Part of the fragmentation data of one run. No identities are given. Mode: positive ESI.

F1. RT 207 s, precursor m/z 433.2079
83.0505 8
111.0457 14
123.1183 5
155.0703 100
156.0737 11
173.0811 21
202.1104 7
217.1074 15
389.1884 6
433.2071 34

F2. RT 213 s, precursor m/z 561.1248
89.0610 15
133.0877 6
284.0681 23
299.0589 8
312.0657 6
315.0528 7
331.0812 71
332.0901 13
501.1090 6
561.1237 100

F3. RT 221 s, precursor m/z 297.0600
81.0711 22
123.1185 22
133.0648 39
158.9789 25
176.0415 20
200.9896 19
202.1103 19
232.9302 21
250.9426 26
297.0556 100

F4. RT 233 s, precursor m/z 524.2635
111.0454 8
137.0597 66
231.1776 15
249.1874 9
277.1794 100
278.1873 25
295.1909 40
351.2169 51
352.2240 16
383.2425 51

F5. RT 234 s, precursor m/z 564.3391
81.0712 16
93.0712 7
107.0867 10
119.0870 6
159.1188 7
184.0733 100
255.1588 22
269.1747 35
275.2058 14
349.2438 18

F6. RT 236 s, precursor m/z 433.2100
83.0497 8
111.0457 16
123.1185 6
155.0702 100
156.0738 12
173.0833 21
217.1077 13
331.0865 6
389.1803 7
433.2060 31

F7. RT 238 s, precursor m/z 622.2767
75.8956 6
89.0609 8
184.0760 9
221.0558 7
278.0788 12
341.2194 7
349.1865 24
493.2330 72
494.2498 37
622.2759 100

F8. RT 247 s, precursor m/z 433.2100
83.0506 8
111.0445 17
127.0769 5
129.0562 6
155.0703 100
156.0738 11
173.0809 24
217.1107 15
389.1891 8
433.2072 35

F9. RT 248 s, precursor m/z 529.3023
79.0554 7
81.0711 7
159.1176 6
163.1134 6
275.2008 81
276.2081 21
293.2160 8
333.0938 6
349.2374 100
350.2472 31

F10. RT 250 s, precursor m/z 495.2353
137.0597 100
231.1777 21
249.1888 18
277.1797 94
278.1840 21
287.0598 49
295.1902 36
315.0552 21
331.0816 32
351.2168 61

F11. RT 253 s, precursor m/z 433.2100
83.0505 6
111.0455 16
129.0562 7
155.0702 100
156.0735 13
173.0809 18
217.1071 18
389.1797 9
433.2061 38

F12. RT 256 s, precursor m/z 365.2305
81.0711 4
90.9777 2
123.1181 4
126.0540 4
202.1101 6
212.1214 2
255.1359 2
262.2170 2
299.1227 16
365.2302 100

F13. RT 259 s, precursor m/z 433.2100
83.0506 8
111.0457 14
155.0702 100
156.0737 10
173.0835 22
217.1073 17
365.2356 9
365.2841 15
389.1813 8
433.2068 33

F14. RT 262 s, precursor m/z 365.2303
81.0712 59
123.1185 69
126.0541 92
133.1026 22
202.1104 31
240.2363 78
262.2188 92
301.1351 19
307.2726 100
319.1474 54

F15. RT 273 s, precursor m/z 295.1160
81.0713 23
87.0454 10
90.9780 29
109.1022 9
123.1185 10
133.0647 100
172.0982 18
232.9277 43
250.9383 42
295.1203 79

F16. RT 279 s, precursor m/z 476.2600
133.0649 100
134.0700 12
151.0755 4
279.1227 9
297.1331 40
298.1367 9

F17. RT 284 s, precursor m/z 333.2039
81.0709 6
87.0451 5
90.9777 3
95.0868 4
109.1024 2
121.1028 3
123.1180 4
186.8541 2
202.1108 3
333.2031 100

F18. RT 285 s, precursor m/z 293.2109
81.0704 81
90.9771 41
95.0506 45
95.0861 50
105.0703 40
107.0859 59
119.0872 43
145.1015 38
275.2007 92
293.2150 100

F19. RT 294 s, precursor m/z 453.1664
81.0712 1
83.0885 1
95.0869 1
123.1181 1
128.0332 1
135.0818 1
281.1013 1
453.1673 100

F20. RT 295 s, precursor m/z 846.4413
107.0859 4
119.0858 100
120.0892 9
135.0805 28
281.1381 6
415.2111 17
416.2147 6

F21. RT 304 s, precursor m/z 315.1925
81.0715 47
85.1028 39
88.0773 63
95.0872 49
106.0881 100
109.1029 42
113.0980 34
135.1190 33
149.0621 36
279.2373 62

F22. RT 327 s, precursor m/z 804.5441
86.0970 21
125.0000 5
146.9818 26
184.0734 100
185.0769 6
621.4850 10
622.4893 5
745.4776 6
804.5452 9

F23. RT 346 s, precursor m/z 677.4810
83.0868 1
86.0976 1
89.0610 2
95.0867 1
125.0013 1
181.1238 1
184.0734 17
677.4807 100

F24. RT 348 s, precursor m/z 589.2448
459.2165 3
471.2173 5
472.2235 3
473.2337 3
485.2337 14
486.2372 6
529.2239 15
530.2285 11
531.2380 20
589.2445 100

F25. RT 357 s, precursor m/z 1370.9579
383.1403 19
439.2032 49
495.2657 100
496.2691 28
551.3284 53
552.3319 18
607.3910 49
608.3944 19
663.4534 74
664.4568 32

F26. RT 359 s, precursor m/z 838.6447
87.0453 5
89.0608 2
95.0868 2
116.0719 3
176.0922 11
177.1150 5
178.1109 6
184.0759 7
613.4936 7
838.6382 100

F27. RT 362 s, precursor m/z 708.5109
383.1403 27
439.2031 53
495.2656 100
496.2690 43
551.3282 52
552.3315 25
607.3909 51
608.3939 28
663.4530 39
664.4566 23

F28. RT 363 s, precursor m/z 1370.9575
383.1403 17
439.2030 49
495.2656 100
496.2692 27
551.3281 54
552.3317 19
607.3907 56
608.3940 21
663.4533 88
664.4565 36

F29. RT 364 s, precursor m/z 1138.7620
383.1405 25
439.2031 46
495.2656 100
496.2692 38
551.3282 53
552.3318 25
607.3908 48
608.3945 23
663.4532 52
664.4565 31

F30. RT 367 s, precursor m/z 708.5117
383.1404 27
439.2033 53
495.2659 100
496.2691 39
551.3283 58
552.3314 27
607.3912 56
608.3943 30
663.4533 44
664.4570 27

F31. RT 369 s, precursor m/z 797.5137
81.0711 2
86.0979 4
87.0930 3
125.0011 2
184.0734 34
519.3018 1
797.5170 100

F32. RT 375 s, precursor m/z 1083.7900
217.9286 68
522.9272 83
654.3743 99
757.9645 89
764.7854 100
990.1552 85

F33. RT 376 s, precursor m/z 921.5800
497.2552 100
498.2575 41
570.2938 17
581.2397 71
582.2473 59
583.2549 27
599.2668 18
642.2839 18
643.2787 32
921.5785 22

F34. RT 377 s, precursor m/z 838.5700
81.0712 11
95.0869 12
180.1382 100
181.1439 13
184.0736 16
276.1954 30
278.1150 64
561.4514 28
710.4398 29
711.4359 16

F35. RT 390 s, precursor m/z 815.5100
81.0710 7
93.0710 7
95.0868 14
151.0772 25
184.0737 83
276.2000 25
636.5970 8
686.4522 19
687.4548 9
815.5082 100

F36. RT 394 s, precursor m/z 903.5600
522.2282 10
549.2132 22
550.2196 15
554.2574 9
581.2388 100
582.2434 57
583.2504 28
625.2661 16
626.2673 9
860.5439 11

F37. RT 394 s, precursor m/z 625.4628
85.1023 1
89.0608 2
109.1017 1
123.0869 1
176.1382 1
315.1968 2
625.4657 100

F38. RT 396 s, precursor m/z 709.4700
81.0713 24
95.0871 23
134.9818 100
227.2041 21
596.4849 14
597.4846 79
598.4908 45
599.5046 31
647.4238 44
648.4360 12

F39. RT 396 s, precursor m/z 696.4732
167.1313 30
383.1475 31
439.2044 50
511.2608 100
512.2744 36
567.3233 57
623.3877 56
624.3870 44
679.4505 53
680.4545 43

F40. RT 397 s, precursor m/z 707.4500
81.0713 13
95.0871 16
109.1026 11
134.9818 100
176.0920 19
178.1115 12
227.2040 18
595.4693 42
596.4765 23
597.4854 51

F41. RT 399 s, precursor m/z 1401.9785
459.2168 6
461.2416 4
533.2548 79
534.2576 24
592.2679 33
593.2750 100
594.2783 31
871.5727 72
872.5759 45
873.5966 4

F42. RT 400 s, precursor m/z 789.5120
81.0712 6
86.0978 6
95.0871 7
184.0733 32
198.9743 35
511.2890 13
533.2713 15
534.2846 5
573.5004 5
789.5118 100

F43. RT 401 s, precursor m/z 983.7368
187.0365 16
313.1805 76
314.1841 13
453.3327 8
553.3897 100
554.3929 34
555.3937 5

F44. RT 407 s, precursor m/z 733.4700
81.0712 18
95.0870 20
134.9818 100
184.0735 39
269.2504 7
283.2631 85
311.2971 13
599.5183 20
621.4840 77
622.4905 39

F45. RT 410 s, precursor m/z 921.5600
497.2553 100
498.2673 33
555.2672 14
570.2872 13
581.2408 88
582.2435 73
583.2597 15
599.2633 22
642.2786 28
643.2767 43

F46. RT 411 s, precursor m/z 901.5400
549.2299 11
563.2275 84
564.2336 34
581.2386 21
595.2673 9
622.2397 47
623.2482 100
624.2532 41
625.2625 18
901.5425 17

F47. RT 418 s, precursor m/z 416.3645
150.0675 22
151.0753 100
152.0799 14
164.0834 4
191.1065 27
192.1100 5
416.3646 82

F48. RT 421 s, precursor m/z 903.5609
460.2246 87
461.2296 39
492.2527 53
519.2369 48
520.2427 48
581.2379 100
582.2467 63
606.2859 39
625.2616 43
903.5597 60

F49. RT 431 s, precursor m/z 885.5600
519.2479 11
547.2344 100
548.2371 52
549.2565 14
579.2701 10
591.2726 14
606.2427 20
607.2531 84
608.2576 41
885.5540 11

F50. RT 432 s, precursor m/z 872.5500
86.0969 45
146.9818 100
533.2544 55
534.2565 41
593.2733 68
594.2770 48
621.4843 47
745.4776 32
804.5484 62
805.5557 42

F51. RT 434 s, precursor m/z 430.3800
136.0893 4
163.1144 5
164.0831 40
165.0910 100
166.0944 17
191.1092 4
205.1224 15
311.3000 7
430.3800 80

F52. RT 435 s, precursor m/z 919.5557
267.1491 86
268.1576 12
285.1628 6
597.2396 9
598.2441 24
599.2617 15
609.2432 5
641.2602 100
642.2660 45
643.2758 5

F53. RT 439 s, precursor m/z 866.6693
89.0610 1
184.0753 3
441.3001 1
500.3307 3
505.0763 1
641.5264 2
642.5170 1
866.6686 100

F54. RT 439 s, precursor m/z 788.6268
184.0733 100
185.0770 15
195.0032 16
198.9743 63
262.2533 35
280.2631 35
590.5545 13
608.5610 60
609.5640 34
626.5690 18

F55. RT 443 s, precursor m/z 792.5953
86.0979 1
146.9836 2
184.0734 3
185.0447 1
198.9772 1
376.3194 1
482.3081 3
483.3134 1
630.5469 1
792.5954 100

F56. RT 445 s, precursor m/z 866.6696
184.0758 3
342.8013 1
387.3257 1
500.3280 3
606.1013 1
622.6179 1
641.5203 1
704.6154 1
865.0278 1
866.6682 100

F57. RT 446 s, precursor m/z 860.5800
635.4784 6
792.5961 100
793.5985 65
794.6014 11

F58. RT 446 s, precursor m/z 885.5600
474.2021 6
475.2095 7
519.2388 13
547.2335 80
548.2371 32
579.2612 11
606.2454 13
607.2547 100
608.2577 46
609.2641 7

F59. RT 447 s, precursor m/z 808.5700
86.0970 22
95.0871 6
146.9837 28
184.0732 100
227.2002 20
255.2320 11
283.2627 23
625.5228 8
749.5253 7
808.5742 27

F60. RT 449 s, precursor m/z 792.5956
86.0978 1
146.9818 1
184.0734 3
185.0449 1
198.9746 1
376.3185 1
482.3087 3
483.3109 1
612.5441 1
792.5956 100

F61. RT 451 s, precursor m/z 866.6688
184.0763 3
340.7472 1
412.9315 1
485.1828 1
500.3283 5
527.4662 1
606.3383 1
641.5230 2
866.6686 100

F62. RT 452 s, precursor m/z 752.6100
81.0705 8
95.0870 8
156.9639 8
184.0732 8
262.2527 100
263.2562 23
280.2632 6
572.5405 11
573.5438 7
574.5568 5

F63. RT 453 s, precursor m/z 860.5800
184.0746 5
198.9765 5
635.4776 12
636.4801 5
792.5959 100
793.6002 67
794.6042 17

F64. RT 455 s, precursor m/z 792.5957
81.0712 1
86.0970 2
146.9816 4
184.0732 5
195.0057 2
198.9743 4
376.3249 1
482.3069 3
483.3210 1
792.5953 100

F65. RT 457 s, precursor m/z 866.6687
86.0624 1
110.0725 1
174.1053 1
184.0765 5
449.0917 1
500.3255 1
641.5211 5
642.5253 1
731.4714 4
866.6696 100

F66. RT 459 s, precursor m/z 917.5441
474.2046 100
475.2080 46
506.2310 46
533.2178 45
534.2251 59
547.2429 20
561.2479 26
589.2558 19
620.2628 35
917.5359 34

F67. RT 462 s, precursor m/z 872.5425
86.0970 45
146.9817 100
184.0761 20
593.2764 27
594.2920 17
621.4861 52
622.5020 21
745.4749 25
804.5510 56
805.5572 42

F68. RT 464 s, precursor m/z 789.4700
86.0970 7
146.9818 10
176.9922 5
184.0733 26
195.0029 7
198.9743 100
216.9848 7
789.4644 28

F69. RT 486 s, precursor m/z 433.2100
83.0503 6
111.0444 13
129.0565 6
155.0701 100
156.0758 8
173.0811 19
217.1070 16
220.9378 8
389.1872 8
433.2068 32

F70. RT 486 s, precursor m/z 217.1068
87.0455 30
111.0457 35
129.0565 16
155.0702 97
158.0818 47
172.9530 36
173.0815 46
190.9654 17
194.9436 100
217.1060 80

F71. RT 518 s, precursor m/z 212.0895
86.0610 8
88.0770 27
113.9648 8
130.0864 100
131.0910 7
144.0673 10
152.0697 9
188.9271 9
193.9322 7
212.0929 61

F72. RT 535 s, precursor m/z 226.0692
90.9772 71
158.0812 100
160.0984 14
163.9422 18
165.0424 27
170.0836 25
181.9535 14
184.9719 16
203.9413 18
208.0635 16

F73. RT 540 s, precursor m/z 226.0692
86.0610 7
90.9772 33
158.0812 100
159.0867 10
163.9422 8
165.0442 10
170.0837 12
181.9523 4
208.0638 9

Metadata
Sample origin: Zea mays
MS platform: Q-Exactive
Study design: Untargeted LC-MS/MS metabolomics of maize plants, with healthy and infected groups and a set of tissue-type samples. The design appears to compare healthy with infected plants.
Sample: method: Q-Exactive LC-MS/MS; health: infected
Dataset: 3D-Maize I
